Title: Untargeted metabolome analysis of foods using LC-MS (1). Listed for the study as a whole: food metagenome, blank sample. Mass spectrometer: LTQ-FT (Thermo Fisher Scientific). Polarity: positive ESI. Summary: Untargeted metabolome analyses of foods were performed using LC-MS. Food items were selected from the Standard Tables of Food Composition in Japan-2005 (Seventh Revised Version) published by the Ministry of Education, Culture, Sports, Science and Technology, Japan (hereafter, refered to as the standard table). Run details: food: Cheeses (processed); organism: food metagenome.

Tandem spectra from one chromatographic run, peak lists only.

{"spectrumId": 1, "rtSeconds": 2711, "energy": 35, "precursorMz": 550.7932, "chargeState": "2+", "mz": [213.0801, 217.2311, 230.0988, 231.1866, 235.2142, 245.0888, 263.0789, 360.2937, 419.9968, 440.4536, 479.1971, 480.3494, 497.2553, 498.3754, 507.2221, 508.2368, 542.0764, 576.4979, 577.5072, 594.3887, 595.4056, 604.3568, 605.3555, 609.3835, 661.4297, 741.5769, 742.4831, 838.5102, 839.5486, 871.4924, 872.5291], "rel_int": [15, 15, 214, 15, 20, 56, 42, 19, 81, 22, 77, 18, 141, 13, 736, 122, 30, 13, 17, 999, 196, 182, 36, 50, 36, 35, 11, 162, 90, 757, 284]}

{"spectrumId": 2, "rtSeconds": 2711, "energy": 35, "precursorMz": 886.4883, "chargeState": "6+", "mz": [850.6523, 851.9020, 865.2340, 868.3815, 958.8931, 981.9141, 982.9466, 984.4033, 1005.1482, 1047.9222, 1274.8152, 1275.7981, 1825.7185, 1847.7576, 1852.0725, 1880.6852, 1898.6085, 1903.5399, 1914.5568, 1925.4446, 1927.2551, 1935.2841, 1943.9333, 1947.7391, 1951.4242, 1952.6656, 1959.0555, 1963.0452, 1964.6139, 1968.7332, 1970.0250, 1981.5914, 1983.8038, 1985.3531, 1991.0880, 1998.2590], "rel_int": [44, 38, 39, 95, 33, 77, 81, 101, 61, 30, 73, 33, 40, 125, 33, 271, 137, 207, 31, 52, 999, 37, 79, 122, 632, 36, 203, 126, 243, 115, 560, 386, 285, 787, 52, 75]}

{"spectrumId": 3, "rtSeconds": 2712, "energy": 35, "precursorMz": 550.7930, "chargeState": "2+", "mz": [213.1929, 230.1452, 235.1335, 245.0672, 263.0665, 360.1650, 365.2963, 419.8494, 440.3270, 479.1817, 480.1255, 484.8242, 497.2608, 498.2922, 507.2099, 508.2011, 577.3727, 594.3995, 595.4523, 604.3513, 605.5784, 609.4628, 661.4948, 741.5098, 838.4949, 839.6548, 871.4918, 872.5984], "rel_int": [12, 159, 13, 41, 43, 11, 10, 77, 15, 57, 16, 16, 96, 18, 660, 165, 12, 999, 221, 164, 49, 35, 13, 21, 142, 54, 737, 251]}

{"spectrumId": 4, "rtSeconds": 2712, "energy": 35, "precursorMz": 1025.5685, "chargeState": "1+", "mz": [583.4147, 653.4591, 682.5504, 764.5760, 781.4594, 827.4745, 878.5929], "rel_int": [42, 30, 22, 28, 564, 999, 11]}

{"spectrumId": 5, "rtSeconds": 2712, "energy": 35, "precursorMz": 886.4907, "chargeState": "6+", "mz": [737.2362, 850.6386, 868.6288, 878.0855, 976.2454, 1004.5163, 1188.8804, 1793.1437, 1833.0636, 1849.5355, 1861.5074, 1882.3685, 1884.6954, 1896.9470, 1921.7823, 1934.3446, 1935.5270, 1945.5632, 1951.2040, 1957.7893, 1958.6141, 1965.4601, 1968.8646, 1969.9064, 1973.1647, 1973.8763, 1975.4779, 1976.3625, 1978.0341, 1978.7297, 1979.6549, 1981.4128, 1987.0408, 1991.8074, 1996.0424, 1998.3455], "rel_int": [68, 76, 58, 45, 35, 67, 55, 46, 67, 102, 46, 84, 95, 302, 364, 40, 37, 530, 44, 65, 55, 87, 53, 220, 263, 41, 236, 335, 88, 999, 37, 74, 736, 760, 55, 325]}

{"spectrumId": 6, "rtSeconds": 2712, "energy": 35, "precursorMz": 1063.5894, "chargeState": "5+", "mz": [934.6616, 1720.0164, 1783.0079, 1827.0984, 1851.4421, 1856.5559, 1876.4252, 1903.4266, 1907.1360, 1909.6171, 1917.0862, 1920.9264, 1926.6937, 1930.6539, 1933.0554, 1936.2883, 1937.8673, 1941.9280, 1943.7340, 1946.1793, 1947.5245, 1949.1755, 1952.4130, 1959.1791, 1966.1691, 1968.3846, 1972.2341, 1974.3264, 1982.1063, 1985.5975, 1987.2948, 1988.4865, 1991.3127, 1995.2094, 1998.1409, 1999.7296], "rel_int": [158, 54, 61, 46, 75, 49, 83, 981, 41, 186, 48, 154, 49, 71, 186, 220, 121, 549, 42, 123, 181, 40, 53, 84, 183, 62, 628, 294, 127, 432, 753, 260, 141, 999, 288, 84]}

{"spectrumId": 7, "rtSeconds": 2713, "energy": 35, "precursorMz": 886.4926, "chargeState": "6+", "mz": [693.5554, 736.6448, 791.7219, 808.2831, 850.7112, 851.6265, 868.3032, 869.4514, 952.9861, 981.9964, 984.3914, 1004.6292, 1827.2800, 1855.8763, 1863.3759, 1868.2405, 1895.0724, 1899.7106, 1919.3441, 1926.8728, 1935.9456, 1939.8156, 1942.2120, 1945.4255, 1958.5885, 1961.2247, 1970.5580, 1971.8644, 1975.5228, 1977.8229, 1981.5626, 1985.9675, 1993.6310, 1995.9166, 1996.7257, 1998.7644], "rel_int": [48, 97, 96, 74, 251, 67, 120, 85, 48, 220, 140, 177, 720, 63, 441, 118, 75, 734, 169, 999, 741, 49, 428, 65, 77, 64, 148, 935, 496, 173, 56, 119, 218, 293, 251, 183]}

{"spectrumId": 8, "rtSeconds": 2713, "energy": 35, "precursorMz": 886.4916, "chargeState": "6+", "mz": [656.2913, 734.4305, 791.1425, 850.6644, 851.3890, 864.5990, 1004.9792, 1768.7136, 1777.4988, 1792.4188, 1878.3976, 1883.3578, 1899.0548, 1905.6726, 1906.3158, 1909.7069, 1920.6342, 1926.8801, 1933.1920, 1934.5833, 1937.7484, 1940.1439, 1944.6697, 1947.0009, 1950.0626, 1958.0320, 1964.2703, 1971.5411, 1973.6058, 1975.9305, 1980.1331, 1982.1252, 1990.0593, 1992.4192, 1997.3187, 1998.4427], "rel_int": [52, 24, 21, 82, 33, 41, 27, 45, 46, 55, 26, 300, 51, 466, 35, 87, 50, 35, 34, 21, 81, 42, 659, 118, 122, 343, 254, 135, 858, 90, 29, 26, 465, 411, 999, 210]}

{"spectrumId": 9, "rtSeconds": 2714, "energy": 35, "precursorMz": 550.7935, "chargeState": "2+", "mz": [213.0974, 217.1376, 230.0906, 231.1339, 235.1057, 245.1851, 263.0095, 360.1599, 419.8900, 440.3529, 479.1866, 480.1418, 484.8848, 497.3093, 498.3578, 507.2317, 508.2906, 542.0119, 577.4191, 594.3811, 595.3357, 604.3596, 605.3548, 609.3885, 610.4019, 661.5740, 662.5496, 741.6345, 838.4175, 839.5422, 871.4728, 872.5688], "rel_int": [13, 13, 213, 15, 17, 45, 63, 21, 109, 15, 82, 14, 30, 139, 26, 722, 136, 18, 15, 999, 249, 153, 56, 69, 24, 18, 11, 20, 225, 68, 861, 282]}

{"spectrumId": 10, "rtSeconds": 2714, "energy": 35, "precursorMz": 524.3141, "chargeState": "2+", "mz": [249.1784, 277.0620, 288.2534, 377.4184, 386.1451, 401.3716, 402.4106, 406.0927, 445.0416, 450.0634, 458.8665, 501.4885, 506.8464, 514.4984, 515.4389, 619.4131, 629.2941, 630.4070, 640.5456, 642.6231, 643.5923, 647.4399, 648.5493, 657.5556, 742.4914, 743.3609, 753.6847, 760.4029, 761.5580, 770.6395, 771.5992, 772.5800, 785.4850, 803.4536, 884.6932, 916.6389], "rel_int": [162, 157, 186, 15, 54, 172, 41, 41, 155, 231, 999, 57, 41, 138, 86, 18, 14, 16, 25, 197, 18, 143, 20, 14, 17, 28, 28, 250, 26, 36, 771, 74, 18, 50, 27, 106]}

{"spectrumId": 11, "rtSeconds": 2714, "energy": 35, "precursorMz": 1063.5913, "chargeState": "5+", "mz": [866.7008, 904.2427, 933.6537, 1047.8782, 1812.1869, 1822.0160, 1862.6091, 1866.0819, 1868.4630, 1879.8971, 1881.6077, 1892.2639, 1907.4857, 1912.8468, 1922.7142, 1926.3434, 1934.3397, 1940.2277, 1942.0382, 1949.3411, 1950.7203, 1951.5344, 1952.7399, 1954.9578, 1965.9641, 1967.8021, 1970.1755, 1971.6259, 1972.9371, 1979.0670, 1982.7073, 1989.4359, 1993.5319, 1994.4011, 1997.7317, 1999.9851], "rel_int": [25, 17, 17, 14, 17, 119, 35, 20, 16, 21, 64, 16, 91, 229, 307, 67, 142, 28, 21, 340, 15, 90, 34, 177, 21, 31, 42, 31, 301, 576, 130, 30, 16, 39, 23, 999]}

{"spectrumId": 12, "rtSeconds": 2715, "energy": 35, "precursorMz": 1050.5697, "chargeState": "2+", "mz": [326.2924, 453.4108, 757.1028, 778.4601, 779.3981, 797.5524, 838.8319, 871.5183, 879.4070, 880.0970, 888.2190, 911.1010, 919.7720, 928.1649, 936.7201, 1268.7457, 1322.6672, 1323.8130, 1512.7734, 1593.7860, 1661.7699, 1758.0101, 1774.9446, 1775.8875, 1914.3417, 1923.5067, 1938.9012, 1951.1057, 1968.3546, 1971.1414, 1980.1638, 1983.0042, 1985.4569, 1992.0743, 1996.9366, 1999.2668], "rel_int": [137, 29, 41, 150, 46, 71, 21, 22, 79, 39, 292, 22, 228, 46, 97, 27, 330, 142, 32, 30, 28, 59, 999, 656, 44, 33, 32, 22, 28, 51, 34, 70, 62, 26, 27, 121]}

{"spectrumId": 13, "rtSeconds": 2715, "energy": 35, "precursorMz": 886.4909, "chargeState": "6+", "mz": [740.6210, 803.8959, 850.7570, 867.1597, 871.6708, 878.5570, 981.5894, 982.5471, 984.4988, 985.2214, 1807.9958, 1819.7483, 1822.3005, 1864.4261, 1881.3743, 1889.6466, 1899.3336, 1904.0094, 1913.6959, 1920.2727, 1925.6858, 1937.8436, 1939.5583, 1941.5697, 1943.4176, 1946.5276, 1954.3632, 1960.2833, 1967.4446, 1970.0179, 1974.5797, 1977.1447, 1978.0883, 1985.3386, 1987.8772, 1999.9690], "rel_int": [47, 40, 53, 35, 38, 34, 31, 31, 42, 32, 41, 46, 72, 30, 34, 54, 42, 91, 46, 999, 37, 60, 167, 46, 375, 34, 32, 51, 78, 79, 296, 29, 93, 85, 34, 33]}

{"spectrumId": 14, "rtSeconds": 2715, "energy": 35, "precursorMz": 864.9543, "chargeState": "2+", "mz": [540.5523, 594.1507, 603.3738, 623.1875, 630.0719, 687.6654, 693.2449, 710.4647, 711.4134, 728.4167, 741.5110, 765.6000, 828.6392, 837.0958, 838.6232, 846.5616, 847.5859, 873.4424, 891.4628, 975.7607, 984.6328, 986.2849, 996.8471, 1001.5743, 1002.6487, 1052.7065, 1100.4915, 1116.1594, 1135.6282, 1136.2689, 1175.4058, 1213.4810, 1378.6597, 1499.8407, 1500.9213, 1718.9764], "rel_int": [10, 23, 16, 11, 21, 17, 24, 129, 55, 472, 18, 12, 30, 23, 245, 17, 24, 21, 219, 17, 11, 21, 15, 999, 27, 16, 53, 12, 20, 10, 19, 13, 13, 39, 14, 14]}

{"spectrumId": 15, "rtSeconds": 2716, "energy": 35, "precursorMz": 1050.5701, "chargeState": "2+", "mz": [326.3256, 756.9803, 778.4667, 797.4954, 879.3801, 888.1184, 918.6857, 919.5405, 928.0769, 935.9204, 936.5804, 1032.7914, 1229.6644, 1268.7306, 1322.6702, 1512.8177, 1594.0314, 1662.0575, 1757.3761, 1758.1029, 1774.9166, 1836.5751, 1895.3425, 1932.9930, 1940.4792, 1948.6584, 1951.6520, 1954.5399, 1960.1615, 1968.4011, 1973.1339, 1977.8347, 1993.7795, 1994.8124, 1996.5706, 1999.3904], "rel_int": [83, 18, 118, 42, 60, 148, 21, 181, 17, 25, 90, 34, 22, 17, 244, 38, 24, 17, 31, 42, 999, 97, 70, 19, 18, 32, 24, 333, 31, 162, 25, 147, 18, 24, 54, 26]}

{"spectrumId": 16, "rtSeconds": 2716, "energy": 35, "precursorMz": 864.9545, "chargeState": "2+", "mz": [594.3245, 620.5188, 710.7748, 711.5015, 725.0246, 728.3839, 815.4647, 821.1714, 829.0716, 829.7298, 837.9198, 838.6650, 840.6059, 844.0741, 846.4934, 847.5665, 848.4672, 891.4325, 896.9601, 905.4285, 1001.6260, 1009.5495, 1017.0803, 1028.8472, 1052.3289, 1100.7482, 1102.8662, 1117.5603, 1135.6591, 1138.3333, 1167.3273, 1172.7666, 1176.2939, 1204.7610, 1481.9589, 1499.6581], "rel_int": [34, 38, 53, 50, 30, 347, 32, 23, 22, 23, 72, 210, 23, 44, 97, 77, 21, 193, 26, 21, 999, 41, 40, 29, 39, 80, 21, 39, 52, 29, 23, 36, 20, 43, 23, 108]}

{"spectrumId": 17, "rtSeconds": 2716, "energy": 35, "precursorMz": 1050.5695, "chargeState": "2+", "mz": [326.1840, 327.2932, 453.2905, 757.3463, 778.4508, 779.4673, 797.6569, 879.2819, 879.9868, 888.2181, 910.9541, 919.7361, 927.9274, 936.4836, 937.1327, 1229.7017, 1268.6343, 1322.6805, 1323.7883, 1512.9059, 1513.9387, 1593.8461, 1594.9424, 1661.8680, 1757.8727, 1759.0443, 1774.9515, 1775.9691, 1882.3292, 1919.3870, 1946.4221, 1956.8466, 1970.1967, 1978.3260, 1987.1312, 1996.4612], "rel_int": [147, 19, 29, 22, 173, 27, 60, 64, 40, 285, 19, 248, 25, 62, 57, 32, 33, 296, 128, 45, 31, 36, 51, 36, 54, 43, 999, 721, 31, 76, 208, 133, 88, 132, 207, 54]}

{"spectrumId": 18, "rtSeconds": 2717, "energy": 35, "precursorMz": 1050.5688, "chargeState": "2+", "mz": [326.1987, 453.3923, 756.9994, 778.4618, 797.4661, 838.5839, 879.5251, 888.0696, 891.7051, 910.6254, 919.5594, 928.0045, 936.5978, 1032.7681, 1268.7672, 1322.6927, 1512.8461, 1547.8335, 1593.8761, 1661.8344, 1757.3590, 1758.0326, 1774.9142, 1841.2366, 1898.8660, 1927.3219, 1936.3087, 1941.8420, 1943.9709, 1946.8759, 1957.0292, 1959.6150, 1981.5603, 1991.5535, 1996.0333, 1999.6107], "rel_int": [90, 25, 23, 129, 58, 15, 70, 150, 13, 13, 184, 28, 76, 27, 23, 225, 54, 16, 30, 17, 24, 25, 999, 56, 21, 33, 69, 41, 16, 70, 47, 14, 23, 21, 29, 76]}

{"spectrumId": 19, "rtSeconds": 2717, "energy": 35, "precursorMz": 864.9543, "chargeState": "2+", "mz": [249.4440, 390.0803, 454.0695, 471.5630, 530.2311, 533.2811, 538.0733, 607.2734, 619.0927, 663.1491, 671.3566, 686.9186, 710.3170, 717.3411, 728.6089, 735.4542, 744.7025, 750.8505, 752.1025, 803.5120, 818.4094, 821.3400, 830.3995, 834.4814, 835.8991, 836.6987, 846.5575, 847.3577, 1001.9241, 1100.7319, 1165.2523, 1185.5486, 1204.9966, 1635.6871, 1684.5919, 1689.7914], "rel_int": [82, 164, 111, 215, 125, 204, 329, 63, 280, 244, 66, 121, 76, 103, 279, 163, 212, 195, 167, 157, 95, 343, 620, 999, 177, 381, 289, 548, 295, 199, 217, 98, 273, 199, 273, 214]}

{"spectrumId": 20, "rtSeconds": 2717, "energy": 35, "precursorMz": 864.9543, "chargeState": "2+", "mz": [490.3284, 507.8612, 529.4271, 594.2831, 617.3026, 629.3348, 635.8011, 663.7940, 710.3890, 711.4658, 728.4055, 740.2280, 749.6673, 799.0120, 835.6442, 838.4513, 839.3890, 846.6128, 873.4564, 874.5023, 891.5615, 892.4560, 1001.5963, 1002.6980, 1016.5862, 1100.4543, 1117.1985, 1130.5315, 1135.6316, 1204.6486, 1205.7688, 1235.7825, 1289.6501, 1448.9281, 1450.9691, 1499.7709], "rel_int": [12, 12, 12, 23, 13, 15, 16, 12, 127, 74, 602, 12, 11, 13, 12, 273, 15, 12, 21, 37, 331, 24, 999, 74, 11, 40, 13, 13, 101, 52, 32, 16, 18, 22, 11, 111]}

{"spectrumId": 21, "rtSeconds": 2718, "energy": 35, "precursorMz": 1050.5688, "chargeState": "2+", "mz": [326.2037, 453.3170, 757.2239, 778.4559, 779.4532, 797.8038, 871.3445, 879.5895, 888.3986, 889.1274, 919.4629, 920.1683, 936.5790, 937.2593, 1322.6727, 1323.7162, 1324.8121, 1512.8597, 1594.9531, 1757.8347, 1758.8976, 1774.9504, 1775.9218, 1777.0414, 1863.3956, 1919.6892, 1923.9216, 1941.9513, 1956.2272, 1966.5031, 1970.1198, 1976.4789, 1977.2346, 1990.2128, 1995.7164, 1999.0930], "rel_int": [120, 33, 27, 153, 93, 76, 33, 110, 229, 66, 90, 246, 34, 81, 250, 275, 84, 38, 43, 30, 50, 633, 999, 381, 48, 50, 124, 157, 31, 50, 40, 26, 38, 190, 80, 63]}

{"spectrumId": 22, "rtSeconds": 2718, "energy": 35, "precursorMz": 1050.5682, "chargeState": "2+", "mz": [326.2811, 453.3149, 756.9803, 757.6181, 778.5328, 779.5278, 797.5679, 798.1714, 871.5144, 879.0533, 879.6703, 888.1863, 919.7386, 927.9413, 936.8212, 1033.7734, 1322.7145, 1323.7223, 1512.8500, 1513.8837, 1547.8882, 1593.8413, 1661.9231, 1662.9332, 1694.8873, 1757.8538, 1758.8663, 1774.9480, 1775.9753, 1879.2135, 1957.0018, 1958.7802, 1960.2240, 1978.0697, 1992.4374, 1999.7526], "rel_int": [152, 19, 29, 20, 141, 35, 48, 26, 23, 25, 87, 308, 218, 33, 121, 18, 302, 115, 67, 27, 30, 37, 26, 15, 17, 46, 22, 999, 619, 42, 35, 54, 47, 15, 16, 51]}

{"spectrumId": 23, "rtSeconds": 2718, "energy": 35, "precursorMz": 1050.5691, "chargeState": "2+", "mz": [326.1862, 453.3188, 757.0067, 778.5082, 797.6163, 871.6616, 879.3295, 888.0054, 919.5005, 927.8611, 936.6482, 1229.5150, 1268.8762, 1322.7897, 1512.8165, 1547.7573, 1593.8226, 1661.8142, 1757.3972, 1758.0624, 1774.8895, 1915.0250, 1921.0818, 1926.8558, 1937.0341, 1938.0643, 1945.8035, 1966.1505, 1971.6184, 1974.4255, 1978.4691, 1980.2668, 1982.9188, 1986.0292, 1989.7294, 1996.7247], "rel_int": [89, 14, 29, 87, 35, 12, 56, 176, 160, 29, 65, 12, 29, 244, 50, 18, 33, 21, 12, 37, 999, 23, 20, 46, 12, 14, 13, 45, 26, 14, 23, 24, 45, 97, 33, 63]}

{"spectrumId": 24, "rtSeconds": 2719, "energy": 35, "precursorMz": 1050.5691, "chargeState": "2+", "mz": [326.2528, 453.3443, 757.2949, 778.4352, 779.5254, 797.4808, 798.1199, 879.5953, 880.4380, 888.3137, 889.1498, 919.7771, 920.5834, 928.2415, 936.8446, 1033.7334, 1322.7180, 1323.7130, 1324.8182, 1512.8954, 1513.9650, 1593.9083, 1662.0111, 1662.7717, 1757.9332, 1759.0842, 1767.6925, 1774.8459, 1775.9337, 1776.9823, 1888.1512, 1915.2321, 1938.8147, 1943.4694, 1970.1780, 1975.1666], "rel_int": [142, 27, 38, 174, 34, 35, 36, 117, 31, 309, 53, 285, 59, 38, 78, 31, 280, 208, 44, 41, 29, 40, 30, 26, 69, 60, 72, 803, 999, 297, 26, 72, 54, 31, 350, 73]}

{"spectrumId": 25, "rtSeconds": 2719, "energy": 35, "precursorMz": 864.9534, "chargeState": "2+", "mz": [394.2316, 453.2413, 471.5764, 528.4497, 552.1739, 585.4378, 594.6306, 603.0834, 642.4801, 655.6373, 710.5110, 717.1731, 728.3857, 739.3338, 750.4428, 763.2097, 780.7187, 796.5463, 797.2264, 811.7948, 828.6979, 836.6008, 838.5482, 846.4322, 847.5201, 848.5040, 1001.5079, 1146.4158, 1182.2792, 1305.5549, 1313.2374, 1433.9104, 1446.9604, 1566.7188, 1616.5916, 1687.8473], "rel_int": [562, 341, 524, 364, 225, 310, 325, 845, 216, 304, 354, 353, 514, 287, 494, 256, 509, 324, 489, 316, 399, 295, 753, 849, 999, 836, 828, 277, 252, 360, 387, 239, 350, 585, 592, 280]}

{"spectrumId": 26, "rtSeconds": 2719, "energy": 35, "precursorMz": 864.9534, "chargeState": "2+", "mz": [431.7765, 518.5946, 553.8039, 594.4904, 639.0180, 689.2585, 693.9978, 710.3558, 711.1623, 717.4797, 728.4152, 729.3176, 731.5132, 821.5807, 822.2772, 837.9374, 838.5513, 846.6851, 854.9498, 874.5004, 891.5363, 1001.5266, 1002.5588, 1119.7802, 1129.9838, 1133.5764, 1135.4594, 1138.0851, 1146.6593, 1147.8364, 1182.5808, 1204.8608, 1205.8143, 1373.5747, 1449.8754, 1499.7058], "rel_int": [39, 70, 70, 97, 59, 40, 98, 145, 150, 47, 853, 49, 70, 91, 49, 65, 341, 48, 42, 50, 275, 999, 109, 43, 47, 88, 87, 42, 72, 59, 54, 109, 80, 58, 102, 61]}

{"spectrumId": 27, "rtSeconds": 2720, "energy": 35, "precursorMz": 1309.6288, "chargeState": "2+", "mz": [415.3183, 605.3262, 700.2009, 718.4669, 929.5073, 1007.8353, 1084.7637, 1093.7765, 1102.8225, 1139.6320, 1189.9525, 1198.8071, 1206.5948, 1207.8181, 1225.5923, 1275.6705, 1479.7268, 1480.6241, 1486.8448, 1557.9241, 1599.7374, 1671.7091, 1689.7728, 1690.8987, 1696.9108, 1883.0712, 1894.3387, 1900.9349, 1902.0023, 1920.5408, 1935.2787, 1978.6805, 1988.4957, 1990.3893, 1994.6208, 1999.9091], "rel_int": [104, 122, 83, 166, 107, 143, 137, 233, 353, 184, 75, 147, 114, 389, 104, 72, 319, 96, 175, 104, 75, 86, 274, 85, 98, 75, 82, 999, 604, 89, 679, 90, 232, 210, 639, 150]}

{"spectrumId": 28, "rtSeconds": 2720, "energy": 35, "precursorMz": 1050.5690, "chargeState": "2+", "mz": [326.3063, 778.4338, 779.5599, 798.0793, 879.4156, 880.1848, 887.9475, 888.6515, 919.7621, 920.5487, 928.4514, 936.8688, 937.5741, 1322.7095, 1323.7408, 1324.7458, 1512.8423, 1513.8175, 1593.8186, 1594.8102, 1757.8959, 1758.8376, 1774.9210, 1775.9548, 1777.0565, 1882.1686, 1889.2770, 1949.4032, 1953.8879, 1962.0275, 1981.5336, 1986.1039, 1989.5651, 1993.1677, 1997.3197, 1999.6952], "rel_int": [177, 204, 65, 56, 92, 63, 107, 254, 238, 70, 43, 100, 31, 281, 235, 46, 40, 41, 35, 29, 52, 52, 919, 999, 265, 40, 33, 33, 50, 30, 441, 225, 79, 147, 45, 80]}

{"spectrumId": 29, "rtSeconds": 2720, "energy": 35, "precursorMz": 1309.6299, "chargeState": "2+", "mz": [415.2243, 605.3425, 718.4485, 1008.1351, 1093.5864, 1094.2260, 1102.7595, 1139.4749, 1189.6614, 1190.3688, 1199.0380, 1206.8577, 1207.9697, 1225.9352, 1275.7025, 1292.2754, 1479.6741, 1480.6656, 1486.6837, 1557.8505, 1689.7668, 1690.8624, 1742.5369, 1870.8722, 1883.9597, 1901.0397, 1902.0096, 1902.9890, 1922.2032, 1960.2921, 1971.7684, 1972.7506, 1977.6949, 1981.2906, 1987.0616, 1987.9983], "rel_int": [146, 137, 209, 180, 138, 192, 333, 173, 98, 97, 212, 125, 390, 103, 115, 295, 301, 214, 131, 108, 264, 284, 97, 102, 97, 999, 855, 165, 115, 741, 307, 308, 224, 243, 150, 150]}

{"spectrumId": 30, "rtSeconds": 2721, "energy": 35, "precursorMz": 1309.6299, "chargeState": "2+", "mz": [415.2377, 605.5005, 700.3238, 718.4174, 929.5076, 1092.6023, 1093.6614, 1102.6188, 1139.4911, 1189.6478, 1198.5807, 1206.5348, 1207.6282, 1225.6794, 1275.6243, 1291.6293, 1422.7393, 1479.7805, 1486.8225, 1689.8383, 1696.6592, 1742.6461, 1865.7399, 1870.7771, 1882.9451, 1891.2151, 1900.9734, 1906.3282, 1920.5707, 1935.7214, 1958.8988, 1974.7355, 1980.3556, 1990.0592, 1991.7638, 1997.4254], "rel_int": [55, 59, 96, 143, 66, 60, 87, 189, 148, 56, 109, 71, 200, 70, 83, 145, 73, 327, 135, 309, 97, 91, 84, 58, 73, 121, 999, 499, 112, 52, 75, 66, 98, 67, 117, 240]}

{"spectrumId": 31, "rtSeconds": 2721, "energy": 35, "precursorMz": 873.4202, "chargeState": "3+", "mz": [734.2097, 734.8813, 788.4625, 789.1212, 794.4124, 808.9040, 830.6585, 845.3464, 855.5399, 856.4355, 1126.5178, 1848.2478, 1882.1956, 1896.6691, 1907.6882, 1914.6711, 1934.9093, 1937.4211, 1939.2145, 1942.8453, 1947.1375, 1953.1344, 1955.8396, 1963.8444, 1973.3342, 1983.0656, 1984.3132, 1985.9114, 1988.0554, 1988.6663, 1991.7638, 1993.9172, 1994.9879, 1996.0696, 1997.6141, 1999.2135], "rel_int": [27, 24, 46, 29, 23, 31, 42, 31, 112, 152, 48, 247, 458, 356, 387, 68, 109, 91, 96, 343, 27, 447, 36, 94, 406, 999, 35, 483, 176, 814, 65, 92, 36, 24, 198, 73]}

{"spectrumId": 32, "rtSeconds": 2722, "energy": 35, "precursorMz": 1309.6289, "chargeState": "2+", "mz": [415.2552, 605.4026, 700.3291, 718.3973, 1007.7050, 1065.4888, 1084.8549, 1093.7092, 1102.5481, 1103.1605, 1139.5712, 1140.5825, 1207.8612, 1225.9829, 1275.5308, 1291.8595, 1479.5822, 1480.7529, 1486.6918, 1557.9125, 1689.8411, 1690.9783, 1742.6202, 1893.0178, 1900.8893, 1901.9421, 1919.8073, 1947.5092, 1951.1952, 1952.7904, 1956.0729, 1987.5968, 1990.5426, 1993.1364, 1994.2440, 1996.2831], "rel_int": [97, 82, 122, 101, 118, 78, 137, 191, 151, 66, 188, 77, 339, 77, 71, 150, 310, 104, 124, 69, 267, 99, 99, 110, 999, 421, 660, 350, 89, 739, 180, 110, 495, 128, 188, 249]}

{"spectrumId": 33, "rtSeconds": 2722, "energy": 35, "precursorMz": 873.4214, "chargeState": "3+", "mz": [645.5040, 835.2227, 855.8007, 856.5724, 1339.5854, 1721.3879, 1731.5785, 1767.9718, 1771.3192, 1848.7869, 1881.8278, 1894.4719, 1916.5253, 1919.1444, 1921.5193, 1923.0077, 1924.4891, 1930.7810, 1934.5090, 1939.2194, 1943.2848, 1949.2428, 1953.3287, 1957.1779, 1964.6511, 1973.8041, 1974.7013, 1977.1610, 1979.8510, 1985.3842, 1986.4054, 1989.5159, 1990.9807, 1993.2643, 1995.6671], "rel_int": [12, 15, 22, 14, 21, 14, 19, 43, 11, 21, 39, 43, 14, 32, 44, 11, 20, 259, 11, 15, 13, 51, 75, 38, 154, 18, 12, 43, 999, 120, 149, 30, 95, 125, 82]}

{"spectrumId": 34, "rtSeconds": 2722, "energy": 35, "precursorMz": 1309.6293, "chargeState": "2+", "mz": [415.2684, 700.4899, 718.4290, 719.4045, 929.6575, 1007.9117, 1093.8707, 1102.8959, 1139.5369, 1140.5736, 1198.9680, 1206.7490, 1207.9519, 1208.7675, 1275.5046, 1292.0018, 1479.7218, 1480.7988, 1486.7317, 1487.7913, 1689.7867, 1690.8275, 1900.8568, 1901.9242, 1903.0530, 1943.3119, 1945.8523, 1954.2494, 1955.6165, 1961.4456, 1966.4017, 1967.6346, 1970.9852, 1981.8158, 1992.2140, 1996.2805], "rel_int": [100, 130, 201, 88, 115, 82, 286, 335, 121, 108, 128, 129, 464, 96, 96, 103, 297, 144, 112, 99, 199, 200, 625, 999, 200, 155, 245, 156, 211, 207, 122, 158, 339, 79, 131, 89]}

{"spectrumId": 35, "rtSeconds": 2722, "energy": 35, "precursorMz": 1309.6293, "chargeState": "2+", "mz": [534.3233, 605.3853, 700.3448, 718.4283, 876.5631, 1007.6646, 1065.7515, 1084.7548, 1093.5161, 1102.5266, 1139.6588, 1193.8114, 1196.4961, 1198.7507, 1207.6951, 1225.6680, 1275.5819, 1291.7365, 1422.7399, 1479.7225, 1486.7078, 1557.8550, 1671.4374, 1689.8749, 1742.8658, 1807.9481, 1870.9202, 1882.9091, 1900.8977, 1950.1902, 1954.1095, 1971.7937, 1977.3324, 1985.5665, 1987.0199, 1996.3329], "rel_int": [59, 69, 78, 140, 58, 55, 59, 67, 167, 172, 115, 54, 54, 187, 205, 61, 102, 136, 70, 267, 135, 55, 68, 253, 84, 56, 85, 71, 999, 152, 80, 64, 186, 57, 54, 86]}

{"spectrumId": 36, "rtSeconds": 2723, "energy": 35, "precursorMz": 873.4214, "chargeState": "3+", "mz": [688.4587, 734.5372, 743.8060, 760.0351, 788.6070, 789.5706, 792.9804, 808.1271, 808.9821, 830.5386, 1058.5208, 1093.5741, 1102.8325, 1106.5819, 1188.7959, 1205.0455, 1269.6953, 1845.5847, 1846.5011, 1862.9144, 1890.4611, 1891.5016, 1899.2362, 1902.9846, 1913.2410, 1930.7517, 1940.3245, 1957.8510, 1965.9711, 1978.5206, 1983.2799, 1985.5326, 1986.5862, 1991.5995, 1992.2496, 1999.0065], "rel_int": [85, 130, 100, 97, 940, 129, 101, 305, 88, 254, 94, 98, 970, 89, 158, 97, 106, 144, 215, 83, 89, 999, 126, 119, 82, 179, 86, 138, 182, 307, 130, 215, 788, 124, 439, 199]}

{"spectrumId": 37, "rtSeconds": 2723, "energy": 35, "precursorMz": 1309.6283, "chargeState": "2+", "mz": [415.3636, 700.3474, 718.4130, 929.5372, 950.9771, 1065.2263, 1093.8501, 1102.6371, 1139.5867, 1140.6119, 1189.9121, 1198.8761, 1207.7286, 1225.6797, 1291.8824, 1479.6885, 1480.7091, 1486.7084, 1557.7373, 1689.8903, 1690.9149, 1696.7667, 1742.7390, 1882.8295, 1900.8455, 1901.9177, 1911.2791, 1942.7345, 1968.6560, 1971.8280, 1975.2177, 1976.3461, 1977.7096, 1984.1312, 1988.1903, 1991.6271], "rel_int": [107, 131, 105, 121, 102, 130, 238, 234, 174, 114, 118, 219, 325, 101, 242, 301, 124, 147, 131, 240, 112, 98, 86, 118, 999, 523, 107, 84, 525, 234, 83, 101, 173, 122, 105, 129]}

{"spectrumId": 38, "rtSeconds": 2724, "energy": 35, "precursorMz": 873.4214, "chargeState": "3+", "mz": [635.2142, 723.3858, 726.0155, 735.0028, 788.6166, 794.5594, 799.7773, 808.4901, 1103.5081, 1315.7767, 1316.8785, 1697.1127, 1785.3666, 1869.8055, 1871.4960, 1891.5985, 1905.1267, 1907.8834, 1922.3201, 1928.7874, 1930.6129, 1936.2463, 1937.3944, 1940.2170, 1952.7745, 1962.0084, 1966.6178, 1970.4397, 1972.2128, 1975.1014, 1979.4672, 1982.5725, 1983.8094, 1988.6239, 1989.8156, 1992.2747], "rel_int": [28, 22, 25, 42, 178, 28, 24, 88, 29, 27, 24, 47, 49, 21, 52, 35, 22, 51, 400, 22, 626, 57, 303, 66, 26, 22, 22, 61, 260, 999, 181, 122, 35, 52, 83, 249]}

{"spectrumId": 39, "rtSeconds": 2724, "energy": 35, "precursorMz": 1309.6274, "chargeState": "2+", "mz": [700.5153, 718.3484, 719.4812, 1007.8737, 1093.9413, 1102.6571, 1103.3208, 1139.7329, 1190.6421, 1199.2527, 1208.2343, 1217.2184, 1226.1295, 1274.7303, 1292.2269, 1479.8042, 1480.6057, 1689.7352, 1690.9169, 1743.8455, 1768.8483, 1900.8949, 1901.9423, 1902.9969, 1914.4166, 1917.1506, 1923.0369, 1943.5475, 1952.6287, 1960.9757, 1964.2106, 1971.6545, 1984.8322, 1991.0404, 1992.9520, 1994.4806], "rel_int": [68, 74, 61, 102, 91, 78, 160, 90, 66, 128, 186, 55, 102, 72, 132, 75, 192, 80, 137, 60, 61, 192, 706, 78, 446, 104, 73, 316, 999, 104, 510, 66, 151, 73, 233, 305]}

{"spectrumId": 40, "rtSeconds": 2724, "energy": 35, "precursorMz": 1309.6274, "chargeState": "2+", "mz": [415.2606, 605.4884, 718.4133, 929.5385, 950.9291, 1007.5460, 1084.4930, 1093.7209, 1102.5330, 1139.6255, 1198.6707, 1206.6344, 1207.6825, 1274.1957, 1275.7688, 1291.6094, 1346.6886, 1422.7141, 1468.4418, 1479.7021, 1486.5702, 1689.8058, 1696.9497, 1742.8004, 1870.8738, 1883.0453, 1900.4065, 1901.0123, 1935.8826, 1952.5646, 1966.3307, 1967.7914, 1971.8253, 1975.1018, 1984.1160, 1999.7333], "rel_int": [132, 67, 102, 89, 63, 124, 81, 140, 270, 103, 171, 73, 223, 62, 79, 162, 71, 87, 95, 339, 128, 337, 68, 108, 148, 70, 82, 999, 63, 81, 317, 245, 93, 100, 91, 70]}
